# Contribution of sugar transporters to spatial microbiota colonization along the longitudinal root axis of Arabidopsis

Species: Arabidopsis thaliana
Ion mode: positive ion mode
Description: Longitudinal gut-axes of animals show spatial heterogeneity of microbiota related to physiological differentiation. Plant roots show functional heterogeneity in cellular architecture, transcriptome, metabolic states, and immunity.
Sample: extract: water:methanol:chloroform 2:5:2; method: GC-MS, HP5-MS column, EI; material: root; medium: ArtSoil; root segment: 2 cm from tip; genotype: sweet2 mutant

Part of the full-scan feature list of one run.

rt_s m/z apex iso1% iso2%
453 68.1 4.0e3 - -
453 124.0 2.4e3 - -
453 97.0 5.0e3 - -
453 109.1 3.3e3 - -
453 82.0 2.4e3 - -
453 137.0 1.8e3 - -
453 163.0 1.0e4 17 17
453 133.0 9.1e3 - -
453 256.0 6.9e3 22 12
453 211.0 6.3e3 18 8
453 195.0 3.8e3 21 23
455 166.0 2.7e3 - -
456 151.0 2.8e3 - -
458 187.0 2.7e3 - -
458 241.0 3.5e3 17 -
460 102.0 9.8e3 - -
460 146.1 8.2e3 - -
460 119.0 5.9e3 - -
460 176.1 4.0e3 - -
460 116.0 3.2e3 - -
460 103.0 9.0e3 - -
460 86.0 7.0e3 - -
460 191.0 6.6e3 19 13
460 104.0 4.8e3 - -
460 100.0 4.2e3 - -
460 101.0 3.4e3 - -
460 171.0 3.0e3 - -
460 162.0 2.5e3 - -
460 218.0 1.6e3 - -
461 253.0 9.4e3 21 11
461 225.0 4.0e3 20 -
461 227.0 3.0e3 18 18
461 237.0 2.7e3 21 16
463 216.1 2.9e3 - -
463 188.0 2.7e3 - -
464 113.1 1.4e4 11 -
464 112.1 1.2e4 - -
464 83.1 7.1e3 - -
464 141.1 6.7e3 18 -
464 97.1 5.6e3 - -
